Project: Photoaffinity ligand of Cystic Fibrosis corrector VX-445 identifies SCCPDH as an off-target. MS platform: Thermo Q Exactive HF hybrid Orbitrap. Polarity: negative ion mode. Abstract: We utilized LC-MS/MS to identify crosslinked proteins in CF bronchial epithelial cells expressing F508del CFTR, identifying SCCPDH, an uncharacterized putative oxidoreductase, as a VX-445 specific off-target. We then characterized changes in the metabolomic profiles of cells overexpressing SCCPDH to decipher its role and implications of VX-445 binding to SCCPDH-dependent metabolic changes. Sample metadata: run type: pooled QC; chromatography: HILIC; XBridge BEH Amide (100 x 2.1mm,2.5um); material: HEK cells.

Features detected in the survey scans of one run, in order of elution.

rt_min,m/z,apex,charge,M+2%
1.76,523.023,2.3e4,-,-
1.76,483.045,2.3e4,-,-
1.76,601.031,2.3e4,-,-
1.76,187.941,1.0e5,-,-
1.76,129.019,7.7e4,-,-
1.76,99.045,4.1e4,-,-
1.76,331.023,3.6e4,-,-
1.76,547.022,3.1e4,-,-
1.76,391.024,3.1e4,-,-
1.76,254.990,2.8e4,-,-
1.76,565.012,2.6e4,-,-
1.76,338.988,2.4e4,-,-
1.76,127.039,2.3e4,-,-
1.76,374.990,2.3e4,-,-
1.77,345.018,8.1e4,-,-
1.77,747.568,7.4e4,-,-
1.77,267.010,4.9e4,-,-
1.77,124.991,4.3e4,-,-
1.77,432.027,3.9e4,-,-
1.77,84.951,3.9e4,-,-
1.77,782.640,3.6e4,-,-
1.77,211.105,3.4e4,-,-
1.77,323.107,3.3e4,-,-
1.77,435.007,3.0e4,-,-
1.77,514.180,3.0e4,-,-
1.77,528.273,2.7e4,-,-
1.77,287.012,2.3e4,-,-
1.77,490.188,2.3e5,-,-
1.77,171.012,9.5e4,-,-
1.77,503.195,7.9e4,1,-
1.77,202.087,7.5e4,-,-
1.77,232.932,4.3e4,-,-
1.77,299.016,3.9e4,-,-
1.77,273.098,3.2e4,-,-
1.77,526.165,3.2e4,-,-
1.77,197.093,3.1e4,-,-
1.77,220.988,3.0e4,-,-
1.77,505.011,3.0e4,-,-
1.77,429.037,2.5e4,-,-
1.77,257.005,2.4e4,-,-
1.78,115.003,7.9e4,-,-
1.78,553.214,6.9e4,1,-
1.78,146.987,4.7e4,-,-
1.78,142.992,2.8e4,-,-
1.78,501.019,2.4e4,-,-
1.78,557.025,2.3e4,-,-
1.78,281.070,1.0e5,1,44
1.78,513.176,9.5e4,-,-
1.78,748.571,3.9e4,-,-
1.78,308.089,3.9e4,-,-
1.78,128.996,3.2e4,-,-
1.78,537.017,3.2e4,-,-
1.78,292.102,2.8e4,-,-
1.78,201.103,2.7e4,-,-
1.78,503.015,2.6e4,-,-
1.79,82.954,9.2e4,-,-
1.79,285.001,4.6e4,-,-
1.79,252.994,3.7e4,-,-
1.79,793.216,2.9e4,-,-
1.79,469.013,2.4e4,-,-
1.79,506.289,8.3e4,-,-
1.79,320.998,4.5e4,-,-
1.79,267.075,4.3e4,-,-
1.79,791.216,4.0e4,-,-
1.79,302.991,3.6e4,-,-
1.79,363.029,3.4e4,-,-
1.79,229.072,3.2e4,-,-
1.79,96.960,2.9e4,-,-
1.79,118.058,2.7e4,-,-
1.79,577.032,2.5e4,-,-
1.79,343.070,2.5e4,-,-
1.79,533.042,2.3e4,-,-
1.80,313.081,9.6e4,-,-
1.80,153.981,3.0e4,-,-
1.80,235.003,3.0e4,-,-
1.80,202.993,2.9e4,-,-
1.80,759.278,2.5e4,-,-
1.80,214.993,2.8e4,-,-
1.80,212.997,2.3e4,-,-
1.81,106.040,1.1e5,-,-
1.81,180.033,3.5e4,-,-
1.81,132.867,2.3e5,-,-
1.81,136.862,7.2e4,-,-
1.81,438.167,6.9e4,-,-
1.81,385.010,2.7e4,-,-
1.82,134.864,1.3e5,-,-
1.82,430.996,2.3e4,-,-
1.82,375.157,3.4e4,-,-
1.83,132.867,2.3e5,-,-
1.83,74.025,2.8e4,-,-
1.83,445.012,2.3e4,-,-
1.84,204.981,3.4e4,-,-
1.84,333.018,3.2e4,-,-
1.84,106.041,1.3e5,-,-
1.84,342.088,3.8e4,-,-
1.85,162.838,6.5e4,-,-
1.86,160.841,7.0e4,-,-
1.86,144.066,5.8e4,-,-
1.86,164.835,2.7e4,-,-
1.87,130.058,7.8e4,-,-
1.87,170.045,2.5e4,-,-
1.88,187.861,1.6e5,-,-
1.88,189.858,1.1e5,-,-
1.88,197.807,7.6e4,-,-
1.88,195.810,6.4e4,-,-
1.88,141.867,5.9e4,-,-
1.88,143.864,3.4e4,-,-
1.88,257.819,2.3e4,-,-
1.89,216.877,1.4e5,-,-
1.89,199.805,3.8e4,-,-
1.89,173.045,4.0e4,-,-
1.90,224.827,2.3e4,-,-
1.91,245.903,6.5e4,-,-
1.91,222.829,2.4e4,-,-
1.92,201.996,5.1e4,-,-
1.92,248.080,2.9e4,-,-
1.92,173.002,2.4e4,-,-
1.93,236.093,9.5e4,-,-
1.93,243.891,3.5e4,-,-
1.93,99.009,1.6e5,-,-
1.93,216.944,5.9e4,-,-
1.93,295.922,2.8e4,-,-
1.94,158.082,1.2e5,-,-
1.94,296.930,3.7e4,-,-
1.94,438.026,2.4e4,-,-
1.94,161.883,2.3e4,-,-
1.94,185.006,2.8e4,-,-
1.94,395.014,2.5e4,-,-
1.94,137.035,2.0e5,-,-
1.94,106.041,1.5e5,-,-
1.94,298.930,7.9e4,-,-
1.94,178.050,7.5e4,-,-
1.94,300.926,3.2e4,-,-
1.95,233.934,1.0e5,-,-
1.95,165.019,6.7e4,-,-
1.95,193.910,5.0e4,-,-
1.95,241.906,3.2e4,-,-
1.96,127.076,5.0e4,-,-
1.96,121.029,2.4e4,-,-
1.96,171.066,1.3e5,1,-
1.96,248.080,2.9e4,-,-
1.97,159.886,7.5e4,-,-
1.97,316.921,2.8e4,-,-
1.97,161.884,2.6e4,-,-
1.97,353.024,2.4e4,-,-
1.97,161.913,9.1e4,-,-
1.97,248.893,4.5e4,-,-
1.97,165.019,8.0e4,-,-
1.97,149.912,4.8e4,-,-
1.98,231.943,4.2e4,-,-
1.98,186.905,3.8e4,-,-
1.98,244.897,1.9e5,-,-
1.98,247.898,6.0e4,-,-
1.98,246.892,3.6e4,-,-
1.98,371.015,3.1e4,-,-
1.99,93.046,1.6e5,-,-
1.99,213.916,8.9e4,-,-
1.99,134.894,3.7e4,-,-
1.99,251.846,2.5e4,-,-
1.99,265.912,2.5e4,-,-
2.00,246.895,1.3e5,-,-
2.00,249.892,1.0e5,-,-
2.00,336.879,3.3e4,-,-
2.00,248.922,9.5e4,-,-
2.00,115.920,4.1e4,-,-
2.01,197.906,4.6e4,-,-
2.01,249.849,2.9e4,-,-
2.01,242.899,1.0e5,-,-
2.01,101.925,2.5e4,-,-
2.02,242.896,5.2e4,-,-
2.02,243.905,5.0e4,-,-
2.02,244.903,3.1e4,-,-
2.03,590.381,4.4e4,1,-
2.03,497.168,4.8e4,-,-
2.04,170.884,4.3e4,-,-
2.04,324.993,2.3e4,-,-
2.04,243.892,4.5e4,-,-
2.04,224.909,3.2e4,-,-
2.04,207.918,2.5e4,-,-
2.05,106.041,1.4e5,-,-
2.05,212.884,4.1e4,-,-
2.06,310.967,3.9e4,-,-
2.06,243.907,3.8e4,-,-
2.06,216.877,2.1e5,-,-
2.06,215.880,2.7e4,-,-
2.06,157.050,2.3e4,-,-
2.07,132.867,1.8e5,-,-
2.07,168.886,1.2e5,-,-
2.07,333.092,3.4e4,-,-
2.08,122.893,1.2e5,-,-
2.08,100.933,6.2e4,-,-
2.08,186.897,3.9e4,-,-
2.08,124.890,4.0e4,-,-
2.08,213.883,2.3e4,-,-
2.08,216.877,2.1e5,-,-
2.09,181.050,1.3e5,1,-
2.10,134.865,8.3e4,-,-
2.10,136.862,6.5e4,-,-
2.10,199.805,2.4e4,-,-
2.11,400.014,5.3e4,-,-
